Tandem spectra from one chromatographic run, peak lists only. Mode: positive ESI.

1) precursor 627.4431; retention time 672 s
(117.0912, 32%) | (157.1048, 21%) | (175.1358, 29%) | (186.1245, 23%) | (313.2003, 29%) | (331.2101, 24%) | (351.2259, 32%) | (371.2397, 29%) | (380.2478, 46%) | (380.7489, 25%) | (389.2521, 75%) | (409.2689, 55%) | (409.7703, 36%) | (438.2896, 71%) | (438.7930, 37%) | (447.2940, 100%) | (448.2950, 26%) | (467.3094, 62%) | (467.8134, 31%) | (496.3289, 32%) | (496.8314, 22%) | (505.3363, 73%) | (506.3450, 24%) | (525.3493, 29%) | (563.3802, 79%) | (564.3834, 26%) | (621.4194, 75%) | (622.4212, 30%).

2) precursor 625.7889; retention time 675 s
(117.0916, 13%) | (175.1338, 12%) | (186.1254, 8%) | (313.1980, 10%) | (331.2108, 10%) | (371.2398, 11%) | (380.2451, 18%) | (380.7469, 10%) | (389.2518, 22%) | (409.2680, 24%) | (409.7693, 14%) | (438.2890, 20%) | (438.7905, 14%) | (447.2948, 31%) | (467.3113, 24%) | (467.8098, 13%) | (496.3306, 15%) | (496.8308, 9%) | (505.3361, 27%) | (525.3498, 10%) | (540.0053, 10%) | (541.0110, 9%) | (563.3757, 20%) | (621.4221, 24%) | (622.0292, 64%) | (622.4249, 10%) | (623.0325, 100%) | (624.0363, 16%).

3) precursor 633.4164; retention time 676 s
(174.0695, 3%) | (505.3294, 3%) | (563.3766, 2%) | (621.4241, 3%) | (628.7579, 4%) | (629.0977, 9%) | (629.4305, 16%) | (629.7644, 80%) | (630.0969, 100%) | (630.4338, 35%) | (630.7621, 8%) | (631.4147, 2%) | (631.4891, 7%) | (631.5582, 3%) | (631.6783, 3%).

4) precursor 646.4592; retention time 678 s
(117.0923, 37%) | (157.0998, 33%) | (186.1245, 29%) | (233.1745, 31%) | (313.2009, 35%) | (331.2167, 31%) | (351.2191, 27%) | (371.2372, 35%) | (380.2524, 46%) | (389.2494, 45%) | (390.2584, 34%) | (400.2599, 28%) | (409.2726, 51%) | (409.7751, 36%) | (438.2900, 68%) | (447.2964, 81%) | (467.3080, 36%) | (467.8062, 27%) | (496.3355, 58%) | (505.3346, 79%) | (525.3547, 38%) | (563.3740, 66%) | (564.3783, 36%) | (583.3923, 26%) | (621.4114, 100%) | (622.4160, 26%) | (628.7599, 69%) | (629.0930, 71%).

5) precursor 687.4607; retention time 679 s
(97.1032, 2%) | (123.1145, 2%) | (132.1012, 2%) | (135.1155, 2%) | (184.0681, 3%) | (193.0452, 4%) | (219.2133, 2%) | (237.2218, 10%) | (258.0863, 6%) | (276.1003, 4%) | (280.2661, 5%) | (301.1065, 2%) | (311.2627, 5%) | (547.3736, 3%) | (547.4735, 85%) | (548.4778, 26%) | (549.4834, 4%) | (599.3117, 2%) | (599.4078, 100%) | (600.4114, 38%) | (601.4144, 7%) | (628.7617, 7%) | (629.0920, 6%) | (629.4329, 4%) | (643.4343, 2%) | (684.4447, 2%) | (685.4318, 3%) | (687.4609, 17%).

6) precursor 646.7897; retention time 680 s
(117.0908, 32%) | (175.1342, 23%) | (313.2011, 40%) | (331.2134, 37%) | (351.2234, 55%) | (371.2436, 37%) | (371.7413, 24%) | (380.2459, 65%) | (389.2508, 100%) | (409.2681, 60%) | (409.7690, 45%) | (429.2857, 40%) | (438.2862, 75%) | (438.7886, 44%) | (439.2944, 25%) | (447.2936, 85%) | (448.3004, 26%) | (467.3106, 72%) | (467.8098, 34%) | (496.3298, 44%) | (496.8316, 27%) | (505.3340, 87%) | (506.3410, 26%) | (554.3727, 31%) | (563.3768, 79%) | (564.3748, 28%) | (621.4189, 100%) | (622.4293, 29%).

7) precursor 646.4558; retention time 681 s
(117.0912, 40%) | (175.1339, 43%) | (186.1241, 30%) | (313.2004, 32%) | (331.2109, 33%) | (342.2225, 28%) | (351.2262, 45%) | (371.2393, 33%) | (380.2481, 77%) | (389.2531, 77%) | (409.2691, 96%) | (409.7719, 38%) | (438.2889, 88%) | (438.7942, 45%) | (447.2941, 100%) | (448.2975, 24%) | (467.3098, 68%) | (467.8113, 36%) | (496.3310, 55%) | (496.8372, 35%) | (505.3365, 85%) | (506.3344, 24%) | (525.3536, 50%) | (554.3773, 29%) | (563.3803, 75%) | (564.3788, 27%) | (583.3961, 23%) | (621.4235, 83%).

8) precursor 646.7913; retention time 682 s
(117.0920, 46%) | (175.1338, 27%) | (186.1232, 29%) | (313.1992, 31%) | (331.2119, 26%) | (351.2221, 24%) | (371.2443, 26%) | (380.2486, 56%) | (389.2513, 80%) | (409.2678, 89%) | (409.7713, 41%) | (438.2888, 83%) | (438.7919, 27%) | (447.2932, 100%) | (448.2999, 22%) | (467.3102, 65%) | (467.8089, 29%) | (496.3310, 72%) | (496.8358, 20%) | (505.3354, 73%) | (506.3388, 21%) | (525.3497, 40%) | (525.8538, 19%) | (554.3726, 20%) | (563.3740, 60%) | (583.3925, 21%) | (621.4177, 83%) | (622.4252, 35%).

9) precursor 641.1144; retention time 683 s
(117.0910, 43%) | (175.1354, 36%) | (186.1257, 34%) | (313.1996, 29%) | (331.2103, 23%) | (342.2190, 24%) | (351.2251, 32%) | (371.2432, 27%) | (380.2487, 64%) | (380.7500, 46%) | (389.2520, 82%) | (409.2675, 75%) | (409.7689, 36%) | (438.2884, 100%) | (438.7911, 46%) | (447.2953, 90%) | (467.3092, 88%) | (467.8128, 40%) | (496.3303, 64%) | (496.8328, 37%) | (505.3347, 60%) | (525.3558, 41%) | (525.8502, 27%) | (554.3735, 30%) | (563.3763, 38%) | (621.4166, 46%) | (638.0919, 34%) | (638.4254, 27%).

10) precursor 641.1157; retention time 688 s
(117.0912, 42%) | (157.1053, 24%) | (175.1338, 23%) | (186.1248, 24%) | (313.2007, 28%) | (342.2218, 19%) | (351.2252, 43%) | (351.7281, 22%) | (371.2432, 29%) | (380.2469, 85%) | (380.7468, 34%) | (389.2524, 78%) | (409.2679, 98%) | (409.7690, 42%) | (429.2834, 22%) | (438.2900, 100%) | (438.7903, 38%) | (447.2950, 91%) | (467.3092, 84%) | (467.8112, 40%) | (496.3315, 58%) | (496.8310, 38%) | (505.3363, 54%) | (525.3531, 44%) | (525.8510, 20%) | (554.3724, 24%) | (563.3787, 46%) | (621.4198, 43%).

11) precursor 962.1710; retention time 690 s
(679.4653, 2%) | (960.6663, 100%) | (962.1721, 24%).

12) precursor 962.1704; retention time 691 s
(679.4643, 2%) | (960.6674, 100%) | (962.1711, 22%).

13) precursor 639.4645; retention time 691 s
(117.0915, 37%) | (157.1048, 30%) | (313.1995, 31%) | (322.2050, 19%) | (331.2112, 24%) | (342.2171, 18%) | (351.2248, 38%) | (371.2410, 38%) | (380.2481, 89%) | (380.7491, 35%) | (389.2525, 61%) | (409.2700, 74%) | (409.7680, 41%) | (429.2841, 20%) | (438.2913, 100%) | (438.7883, 38%) | (447.2935, 73%) | (467.3111, 78%) | (467.8123, 38%) | (496.3324, 60%) | (496.8362, 21%) | (505.3394, 34%) | (525.3521, 38%) | (525.8562, 19%) | (554.3779, 20%) | (563.3792, 24%) | (583.3912, 23%) | (621.4150, 30%).

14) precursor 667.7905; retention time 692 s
(117.0917, 2%) | (311.2963, 2%) | (331.2119, 3%) | (351.7254, 2%) | (380.2509, 3%) | (389.2574, 4%) | (409.2607, 2%) | (409.7675, 2%) | (438.2882, 5%) | (447.3021, 3%) | (467.3140, 4%) | (467.8108, 3%) | (496.3292, 2%) | (505.3289, 4%) | (525.3569, 1%) | (554.3799, 2%) | (563.3799, 3%) | (621.4210, 4%) | (648.1041, 6%) | (648.4423, 7%) | (648.7791, 2%) | (665.5411, 1%) | (667.7902, 100%).

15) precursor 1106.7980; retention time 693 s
(86.0965, 3%) | (146.9826, 16%) | (184.0739, 99%) | (185.0762, 9%) | (547.4744, 6%) | (548.4808, 3%) | (569.4534, 14%) | (570.4562, 6%) | (667.4313, 5%) | (693.4492, 27%) | (694.4488, 9%) | (726.5037, 15%) | (727.5181, 6%) | (730.5412, 53%) | (731.5431, 27%) | (732.5413, 6%) | (752.5218, 100%) | (753.5256, 45%) | (754.5312, 12%) | (755.5340, 3%).

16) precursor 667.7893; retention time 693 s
(175.1372, 1%) | (311.2944, 1%) | (313.2021, 1%) | (351.2281, 1%) | (371.2376, 1%) | (380.2457, 2%) | (380.7517, 1%) | (389.2498, 3%) | (409.2676, 3%) | (438.2916, 1%) | (438.7977, 1%) | (447.2916, 2%) | (448.3006, 1%) | (467.3112, 2%) | (496.3306, 2%) | (496.8311, 1%) | (503.3214, 1%) | (505.3407, 3%) | (525.3538, 1%) | (525.8550, 1%) | (554.3774, 2%) | (563.3808, 2%) | (583.3983, 1%) | (621.4178, 2%) | (622.4113, 1%) | (648.1058, 2%) | (648.4445, 3%) | (667.7891, 100%).

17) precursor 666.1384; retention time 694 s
(117.0921, 45%) | (175.1335, 39%) | (311.2932, 30%) | (313.1988, 49%) | (331.2110, 32%) | (371.2418, 47%) | (380.2482, 58%) | (380.7446, 41%) | (389.2533, 60%) | (409.2658, 100%) | (409.7682, 35%) | (438.2861, 60%) | (438.7863, 33%) | (447.3029, 71%) | (467.3119, 73%) | (467.8090, 67%) | (487.3221, 32%) | (496.3336, 71%) | (496.8317, 36%) | (505.3375, 58%) | (525.3596, 63%) | (554.8789, 39%) | (563.3856, 61%) | (621.4153, 67%) | (648.1068, 30%) | (648.4497, 46%) | (648.7786, 32%) | (663.4769, 34%).

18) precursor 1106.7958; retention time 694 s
(86.0966, 3%) | (146.9829, 16%) | (184.0745, 100%) | (185.0779, 4%) | (198.0904, 2%) | (547.4780, 6%) | (548.4724, 2%) | (569.4556, 12%) | (570.4615, 5%) | (667.4351, 4%) | (693.4487, 28%) | (694.4476, 8%) | (695.4617, 2%) | (726.5052, 12%) | (727.5143, 5%) | (728.5130, 2%) | (730.5397, 51%) | (731.5471, 17%) | (732.5457, 5%) | (752.5211, 96%) | (753.5249, 40%) | (754.5273, 13%) | (755.5318, 3%).

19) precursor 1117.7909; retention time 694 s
(146.9828, 16%) | (547.4775, 5%) | (548.4785, 3%) | (569.4578, 16%) | (570.4568, 4%) | (693.4473, 27%) | (694.4534, 11%) | (695.4553, 3%) | (752.5228, 100%) | (753.5260, 46%) | (754.5301, 10%) | (755.5350, 2%).

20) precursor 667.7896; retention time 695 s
(117.0926, 1%) | (157.1048, 2%) | (186.1250, 1%) | (233.1730, 1%) | (313.1992, 1%) | (331.2100, 1%) | (351.2262, 2%) | (371.2414, 1%) | (380.2501, 2%) | (389.2539, 3%) | (409.2672, 4%) | (409.7695, 1%) | (438.2898, 3%) | (438.7903, 1%) | (447.2941, 2%) | (466.3008, 1%) | (467.3127, 3%) | (467.8128, 2%) | (496.3313, 3%) | (496.8356, 1%) | (505.3362, 2%) | (525.3524, 2%) | (525.8511, 1%) | (554.3739, 1%) | (554.8807, 1%) | (563.3750, 2%) | (621.4177, 2%) | (667.7897, 100%).

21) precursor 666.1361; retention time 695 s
(117.0921, 59%) | (175.1339, 56%) | (215.1457, 31%) | (291.2178, 26%) | (313.2014, 42%) | (322.2040, 31%) | (331.2102, 35%) | (342.2215, 28%) | (351.2188, 26%) | (371.2386, 31%) | (380.2454, 57%) | (380.7482, 32%) | (389.2524, 83%) | (409.2706, 81%) | (409.7714, 54%) | (438.2903, 99%) | (438.7919, 50%) | (447.2950, 91%) | (467.3088, 100%) | (467.8097, 61%) | (496.3277, 67%) | (496.8306, 42%) | (505.3357, 92%) | (525.3570, 41%) | (525.8544, 31%) | (563.3762, 83%) | (583.3886, 28%) | (621.4239, 79%).

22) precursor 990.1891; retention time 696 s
(115.0773, 2%) | (117.0910, 2%) | (157.1245, 2%) | (175.1312, 2%) | (186.1225, 1%) | (206.1403, 1%) | (233.1756, 1%) | (389.2523, 2%) | (447.2941, 2%) | (505.3338, 2%) | (563.3802, 3%) | (621.4182, 3%) | (622.4196, 1%) | (679.4660, 3%) | (680.4672, 1%) | (737.4988, 2%) | (752.5229, 1%) | (795.5443, 2%) | (796.5580, 1%) | (853.5895, 2%) | (854.5918, 1%) | (911.6262, 2%) | (969.6883, 1%) | (987.2159, 1%) | (987.7075, 2%) | (988.2087, 2%) | (988.6745, 3%) | (990.1894, 100%).

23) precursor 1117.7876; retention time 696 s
(86.0972, 2%) | (146.9816, 13%) | (547.4743, 4%) | (569.4577, 14%) | (570.4620, 6%) | (693.4492, 26%) | (694.4522, 11%) | (695.4545, 3%) | (752.5217, 100%) | (753.5251, 39%) | (754.5283, 11%).

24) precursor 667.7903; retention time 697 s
(117.0912, 1%) | (175.1345, 1%) | (186.1255, 1%) | (313.1981, 1%) | (331.2113, 1%) | (351.2266, 1%) | (371.2404, 1%) | (380.2472, 2%) | (380.7513, 1%) | (389.2532, 3%) | (409.2667, 2%) | (409.7711, 1%) | (438.2894, 3%) | (438.7937, 1%) | (447.2948, 3%) | (448.2979, 1%) | (467.3095, 3%) | (467.8187, 1%) | (496.3297, 2%) | (496.8330, 1%) | (505.3356, 2%) | (506.3396, 1%) | (525.3521, 1%) | (554.3781, 1%) | (563.3798, 2%) | (621.4182, 2%) | (622.4278, 1%) | (667.7898, 100%).

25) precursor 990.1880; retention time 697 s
(99.0798, 1%) | (117.0903, 1%) | (157.1219, 1%) | (175.1343, 1%) | (186.1253, 1%) | (233.1763, 1%) | (389.2537, 1%) | (447.2957, 2%) | (448.2985, 1%) | (505.3344, 2%) | (563.3821, 2%) | (564.3843, 1%) | (621.4162, 2%) | (679.4628, 3%) | (680.4672, 1%) | (737.4997, 2%) | (738.5033, 1%) | (795.5444, 2%) | (796.5482, 1%) | (853.5880, 2%) | (854.5925, 1%) | (911.6326, 1%) | (969.6731, 1%) | (987.2085, 1%) | (987.7122, 1%) | (988.2101, 1%) | (988.6659, 2%) | (990.1894, 100%).

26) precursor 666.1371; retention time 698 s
(117.0916, 34%) | (175.1341, 27%) | (186.1243, 32%) | (313.1976, 29%) | (331.2113, 32%) | (351.2264, 38%) | (371.2454, 24%) | (380.2483, 56%) | (380.7502, 32%) | (389.2528, 61%) | (409.2685, 85%) | (409.7709, 28%) | (438.2889, 100%) | (438.7935, 40%) | (447.2942, 82%) | (467.3136, 81%) | (467.8134, 26%) | (496.3317, 71%) | (496.8346, 37%) | (505.3385, 77%) | (525.3523, 52%) | (525.8557, 26%) | (554.3727, 29%) | (563.3795, 70%) | (564.3813, 24%) | (583.3905, 24%) | (621.4218, 86%) | (622.4243, 31%).

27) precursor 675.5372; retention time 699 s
(124.9977, 3%) | (184.0739, 100%) | (185.0787, 4%) | (409.2629, 4%) | (421.3077, 14%) | (422.3096, 3%) | (505.3319, 3%) | (535.4665, 5%) | (536.4872, 4%) | (672.4490, 3%) | (672.7772, 6%) | (673.1204, 11%) | (673.4484, 4%) | (673.7818, 4%) | (675.5320, 42%).

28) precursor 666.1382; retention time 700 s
(117.0915, 36%) | (157.1044, 25%) | (175.1334, 40%) | (186.1240, 26%) | (313.2003, 38%) | (351.2252, 42%) | (371.2427, 34%) | (380.2456, 66%) | (380.7495, 26%) | (389.2534, 77%) | (409.2684, 96%) | (409.7698, 51%) | (429.2835, 24%) | (438.2895, 100%) | (438.7928, 52%) | (447.2957, 98%) | (467.3097, 93%) | (467.8130, 50%) | (496.3307, 64%) | (496.8344, 38%) | (505.3371, 83%) | (525.3514, 67%) | (525.8514, 37%) | (554.3712, 32%) | (563.3771, 65%) | (564.3814, 24%) | (621.4198, 66%) | (622.4225, 36%).

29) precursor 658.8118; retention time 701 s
(117.0912, 35%) | (157.1041, 19%) | (175.1336, 23%) | (186.1255, 29%) | (313.2004, 24%) | (342.2237, 22%) | (351.2261, 27%) | (371.2426, 26%) | (380.2472, 70%) | (380.7493, 25%) | (389.2532, 61%) | (409.2687, 91%) | (409.7693, 34%) | (429.2838, 18%) | (438.2895, 100%) | (438.7917, 41%) | (447.2945, 62%) | (467.3109, 82%) | (467.8118, 37%) | (496.3308, 49%) | (496.8312, 24%) | (505.3352, 41%) | (525.3525, 37%) | (525.8524, 23%) | (554.3738, 26%) | (563.3789, 23%) | (583.3930, 18%) | (621.4212, 22%).

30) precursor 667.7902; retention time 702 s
(117.0919, 1%) | (157.1035, 1%) | (186.1244, 1%) | (313.1992, 1%) | (331.2099, 1%) | (351.2265, 1%) | (371.2439, 1%) | (380.2467, 2%) | (380.7484, 1%) | (389.2517, 2%) | (409.2676, 2%) | (409.7698, 1%) | (438.2894, 2%) | (438.7906, 1%) | (447.2940, 2%) | (448.2980, 1%) | (467.3101, 2%) | (467.8110, 1%) | (496.3316, 2%) | (496.8320, 1%) | (505.3370, 2%) | (525.3517, 1%) | (525.8553, 1%) | (554.3741, 1%) | (563.3775, 2%) | (621.4200, 2%) | (622.4262, 1%) | (667.7899, 100%).

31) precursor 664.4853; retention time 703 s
(117.0911, 34%) | (157.1053, 23%) | (175.1348, 35%) | (186.1257, 31%) | (313.2000, 21%) | (331.2128, 21%) | (351.2282, 37%) | (371.2428, 34%) | (380.2477, 63%) | (380.7503, 29%) | (389.2526, 71%) | (409.2670, 100%) | (409.7693, 44%) | (438.2899, 81%) | (438.7914, 40%) | (447.2947, 92%) | (467.3104, 79%) | (467.8124, 45%) | (496.3327, 59%) | (496.8347, 35%) | (505.3358, 68%) | (525.3516, 42%) | (525.8550, 28%) | (554.3720, 22%) | (554.8735, 26%) | (563.3796, 55%) | (621.4186, 66%) | (622.4254, 24%).

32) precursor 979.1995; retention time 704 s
(99.0804, 30%) | (115.0751, 33%) | (117.0917, 100%) | (157.1050, 51%) | (157.1228, 64%) | (175.1333, 74%) | (186.1249, 57%) | (206.1419, 27%) | (215.1470, 30%) | (233.1753, 44%) | (244.1672, 31%) | (273.1913, 26%) | (331.2147, 34%) | (389.2531, 63%) | (447.2954, 71%) | (505.3358, 84%) | (506.3394, 26%) | (563.3798, 67%) | (621.4173, 77%) | (622.4240, 29%) | (679.4632, 88%) | (680.4656, 32%) | (737.5020, 75%) | (738.5097, 29%) | (795.5460, 58%) | (796.5529, 32%) | (853.5861, 56%) | (911.6254, 51%).

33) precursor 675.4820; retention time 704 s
(86.0975, 4%) | (99.0775, 4%) | (125.0034, 4%) | (157.0976, 3%) | (184.0742, 100%) | (185.0766, 5%) | (421.3087, 12%) | (447.2906, 5%) | (496.3383, 3%) | (535.4718, 5%) | (563.3786, 5%) | (621.4206, 3%) | (672.7767, 19%) | (673.1146, 14%) | (673.4529, 10%) | (673.7734, 5%).

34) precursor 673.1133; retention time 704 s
(137.1074, 17%) | (184.0743, 100%) | (421.3103, 61%) | (422.3206, 18%) | (447.2939, 22%) | (535.4716, 16%) | (554.3861, 15%) | (669.1316, 20%) | (669.4564, 39%) | (669.7921, 31%) | (670.9379, 17%) | (671.4465, 27%) | (673.1171, 70%).

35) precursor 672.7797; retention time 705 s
(117.0912, 6%) | (184.0740, 22%) | (307.1085, 5%) | (389.2585, 9%) | (409.2664, 7%) | (421.3089, 60%) | (422.3185, 9%) | (447.2931, 9%) | (505.3305, 8%) | (563.3840, 5%) | (621.4252, 11%) | (655.3386, 6%) | (667.4658, 6%) | (667.7852, 7%) | (668.1202, 9%) | (668.4594, 17%) | (668.7928, 48%) | (669.0719, 7%) | (669.1276, 100%) | (669.4603, 56%) | (669.7987, 18%) | (670.1353, 9%) | (670.9365, 9%) | (671.1951, 6%) | (672.7817, 26%).

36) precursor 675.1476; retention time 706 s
(108.0870, 5%) | (115.0777, 4%) | (117.0902, 3%) | (157.1048, 3%) | (175.1321, 3%) | (184.0733, 100%) | (185.0729, 8%) | (247.0496, 3%) | (249.0642, 4%) | (389.2550, 4%) | (421.3091, 64%) | (422.3141, 23%) | (423.3196, 3%) | (447.2852, 4%) | (505.3368, 6%) | (525.3481, 4%) | (535.4700, 6%) | (612.4160, 3%) | (621.4160, 6%) | (672.7819, 12%) | (673.1057, 15%) | (673.1585, 4%) | (673.4442, 9%).

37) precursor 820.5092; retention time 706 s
(146.9809, 35%) | (184.0740, 3%) | (305.9825, 3%) | (439.2217, 4%) | (476.3139, 3%) | (547.4706, 12%) | (548.4692, 3%) | (569.4533, 28%) | (570.4537, 9%) | (668.1265, 3%) | (693.4448, 39%) | (694.4526, 13%) | (695.4588, 8%) | (752.5218, 100%) | (753.5249, 46%) | (754.4432, 3%) | (754.5298, 13%).

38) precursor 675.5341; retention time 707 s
(117.0936, 3%) | (124.9985, 2%) | (184.0735, 58%) | (185.0795, 2%) | (186.1254, 2%) | (331.2086, 2%) | (389.2610, 3%) | (409.2585, 2%) | (421.3110, 33%) | (422.3113, 11%) | (423.3208, 2%) | (438.2981, 2%) | (447.2976, 3%) | (495.2670, 2%) | (505.3362, 2%) | (535.4684, 3%) | (551.3312, 3%) | (563.3842, 2%) | (607.3975, 2%) | (621.4240, 3%) | (672.7745, 4%) | (673.1129, 6%) | (673.4431, 7%) | (673.7789, 2%) | (675.5343, 100%).

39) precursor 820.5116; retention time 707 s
(86.0970, 3%) | (146.9820, 28%) | (184.0732, 2%) | (476.3151, 5%) | (547.4739, 14%) | (548.4767, 5%) | (569.4550, 20%) | (570.4569, 12%) | (571.4693, 4%) | (686.4498, 2%) | (693.4465, 42%) | (694.4501, 21%) | (752.3615, 3%) | (752.5209, 100%) | (753.5228, 64%) | (754.5269, 8%).

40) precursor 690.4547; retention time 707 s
(380.2477, 3%) | (429.2872, 3%) | (547.4728, 16%) | (548.4764, 6%) | (667.4548, 38%) | (667.7903, 55%) | (668.1249, 41%) | (668.4595, 16%) | (668.7877, 7%) | (679.4716, 3%) | (686.4387, 8%) | (686.8022, 39%) | (687.1371, 89%) | (687.4620, 100%) | (687.8053, 24%) | (688.1395, 9%) | (688.4461, 13%).

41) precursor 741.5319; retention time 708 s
(86.0983, 7%) | (146.9822, 45%) | (184.0740, 100%) | (185.0768, 12%) | (476.3225, 5%) | (521.4548, 7%) | (533.4565, 9%) | (547.4696, 8%) | (548.4748, 5%) | (555.4449, 9%) | (569.4557, 18%) | (570.4333, 5%) | (570.4591, 9%) | (607.4018, 5%) | (667.4440, 7%) | (679.4340, 12%) | (680.4326, 10%) | (685.4471, 8%) | (693.4501, 19%) | (694.4464, 8%) | (703.5385, 7%) | (726.5076, 16%) | (727.5107, 4%) | (730.5358, 21%) | (731.5379, 7%) | (738.5070, 18%) | (739.5044, 11%).

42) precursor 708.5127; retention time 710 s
(86.0967, 2%) | (184.0741, 100%) | (185.0775, 18%) | (186.0793, 4%) | (439.2034, 5%) | (495.2680, 39%) | (496.2693, 11%) | (551.3292, 48%) | (552.3351, 17%) | (553.3419, 4%) | (607.3939, 49%) | (608.3949, 19%) | (609.3964, 4%) | (663.4541, 39%) | (664.4589, 21%) | (665.4601, 4%) | (667.7882, 2%) | (686.8054, 3%) | (687.1365, 5%) | (705.5278, 8%).

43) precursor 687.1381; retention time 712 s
(117.0930, 1%) | (186.1241, 1%) | (313.2025, 1%) | (331.2124, 1%) | (371.2439, 1%) | (380.2493, 2%) | (389.2512, 2%) | (409.2678, 3%) | (438.2890, 2%) | (438.7927, 1%) | (447.2939, 3%) | (467.3099, 4%) | (467.8121, 2%) | (496.3279, 2%) | (496.8293, 2%) | (505.3332, 2%) | (525.3492, 2%) | (525.8556, 2%) | (547.4709, 2%) | (554.3694, 1%) | (563.3806, 2%) | (621.4212, 2%) | (667.4568, 2%) | (667.7873, 2%) | (668.1255, 1%) | (679.4598, 2%) | (685.4374, 18%) | (687.1371, 100%).

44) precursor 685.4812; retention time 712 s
(157.1052, 30%) | (313.1992, 41%) | (351.2251, 43%) | (371.2412, 27%) | (380.2477, 79%) | (380.7540, 36%) | (389.2519, 59%) | (409.2708, 59%) | (409.7680, 35%) | (438.2897, 100%) | (438.7880, 48%) | (447.2934, 82%) | (467.3088, 81%) | (467.8112, 67%) | (496.3312, 76%) | (496.8330, 32%) | (505.3336, 67%) | (525.3544, 71%) | (547.4745, 41%) | (554.8759, 29%) | (563.3779, 47%) | (564.3834, 33%) | (603.4138, 32%) | (621.4181, 54%) | (667.4508, 48%) | (667.7881, 41%) | (679.4623, 75%) | (680.4597, 32%).

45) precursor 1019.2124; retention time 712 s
(87.0445, 2%) | (117.0875, 2%) | (175.1347, 2%) | (176.1439, 1%) | (273.1921, 2%) | (331.2177, 1%) | (389.2592, 1%) | (447.2943, 3%) | (505.3318, 2%) | (563.3763, 3%) | (564.3762, 1%) | (621.4351, 2%) | (679.4686, 2%) | (737.5025, 3%) | (795.5474, 2%) | (796.5566, 2%) | (853.5793, 1%) | (854.5873, 1%) | (911.6230, 1%) | (912.6345, 1%) | (969.6660, 2%) | (970.6618, 1%) | (989.6887, 2%) | (990.1970, 3%) | (1016.7405, 3%) | (1017.5883, 1%) | (1017.6876, 7%) | (1019.2111, 100%).

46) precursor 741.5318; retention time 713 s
(86.0986, 7%) | (146.9833, 51%) | (184.0736, 100%) | (315.2321, 3%) | (476.3184, 4%) | (533.4323, 3%) | (543.4432, 4%) | (547.4695, 12%) | (548.4784, 3%) | (555.4370, 6%) | (556.4413, 3%) | (557.4572, 4%) | (569.4562, 14%) | (570.4563, 11%) | (667.4363, 5%) | (679.4355, 12%) | (680.4376, 5%) | (686.8007, 8%) | (687.1325, 13%) | (687.4651, 6%) | (687.8046, 5%) | (693.4498, 15%) | (694.4581, 9%) | (726.5134, 11%) | (730.5409, 18%) | (731.5400, 5%) | (738.5090, 10%) | (739.5071, 5%).

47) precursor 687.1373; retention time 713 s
(117.0917, 1%) | (175.1353, 1%) | (186.1263, 2%) | (273.1840, 1%) | (351.2257, 1%) | (371.2418, 1%) | (380.2513, 1%) | (389.2552, 2%) | (409.2668, 2%) | (409.7708, 1%) | (438.2908, 3%) | (438.7899, 1%) | (447.2958, 2%) | (467.3097, 2%) | (467.8134, 1%) | (496.3308, 2%) | (496.8328, 1%) | (505.3374, 1%) | (525.3538, 2%) | (547.4747, 1%) | (554.3716, 1%) | (563.3809, 1%) | (621.4191, 1%) | (667.7925, 1%) | (679.4591, 2%) | (680.4689, 1%) | (685.4368, 2%) | (687.1374, 100%).

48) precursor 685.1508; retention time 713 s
(117.0912, 41%) | (157.1029, 22%) | (186.1243, 38%) | (313.1996, 28%) | (331.2116, 25%) | (351.2265, 30%) | (380.2488, 45%) | (380.7507, 41%) | (389.2542, 51%) | (409.2666, 83%) | (409.7704, 36%) | (438.2900, 100%) | (438.7918, 59%) | (447.2951, 80%) | (448.2997, 22%) | (467.3068, 69%) | (467.8124, 54%) | (496.3314, 73%) | (496.8321, 31%) | (505.3378, 56%) | (525.3496, 52%) | (525.8582, 26%) | (554.3748, 53%) | (563.3780, 59%) | (621.4210, 66%) | (622.4203, 30%) | (679.4618, 61%) | (680.4642, 26%).

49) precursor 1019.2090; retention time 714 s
(99.0803, 1%) | (117.0902, 1%) | (157.1017, 1%) | (157.1225, 2%) | (175.1303, 1%) | (186.1277, 2%) | (206.1382, 1%) | (233.1753, 1%) | (302.2054, 1%) | (447.2891, 2%) | (505.3461, 1%) | (563.3817, 1%) | (621.4124, 2%) | (679.4614, 2%) | (680.4637, 1%) | (737.5044, 3%) | (738.5084, 2%) | (795.5396, 3%) | (796.5474, 1%) | (853.5845, 3%) | (854.5944, 2%) | (911.6348, 2%) | (912.6227, 1%) | (970.6749, 1%) | (1016.7377, 2%) | (1017.2327, 1%) | (1017.6847, 5%) | (1019.2106, 100%).

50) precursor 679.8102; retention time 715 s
(117.0922, 26%) | (175.1331, 16%) | (184.0742, 100%) | (233.1776, 12%) | (313.1977, 13%) | (331.2078, 11%) | (351.2263, 23%) | (371.2436, 20%) | (380.2466, 38%) | (380.7497, 15%) | (389.2520, 28%) | (409.2690, 46%) | (409.7723, 19%) | (429.2849, 12%) | (438.2874, 57%) | (438.7905, 25%) | (447.2961, 35%) | (467.3093, 63%) | (467.8129, 23%) | (496.3326, 44%) | (496.8332, 24%) | (505.3376, 28%) | (525.3508, 24%) | (525.8574, 12%) | (554.3718, 17%) | (554.8762, 12%) | (563.3776, 16%) | (621.4181, 15%).

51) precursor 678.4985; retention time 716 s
(117.0915, 24%) | (175.1345, 20%) | (184.0741, 100%) | (186.1255, 17%) | (233.1763, 14%) | (313.1981, 20%) | (342.2231, 14%) | (351.2267, 21%) | (380.2466, 48%) | (380.7491, 21%) | (389.2519, 34%) | (409.2689, 66%) | (409.7711, 20%) | (438.2898, 66%) | (438.7906, 23%) | (439.2931, 13%) | (447.2950, 47%) | (467.3098, 64%) | (467.8153, 25%) | (496.3311, 47%) | (496.8330, 20%) | (505.3358, 29%) | (525.3511, 38%) | (525.8520, 24%) | (554.3710, 28%) | (563.3792, 18%) | (583.8964, 14%) | (621.4200, 13%).

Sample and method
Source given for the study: food metagenome
Mass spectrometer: maXis
Preparation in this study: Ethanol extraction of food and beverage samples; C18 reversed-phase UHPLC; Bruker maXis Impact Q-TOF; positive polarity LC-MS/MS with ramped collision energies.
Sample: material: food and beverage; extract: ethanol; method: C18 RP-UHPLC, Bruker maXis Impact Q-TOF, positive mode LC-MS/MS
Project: Global Foodomics dataset 3500
Repository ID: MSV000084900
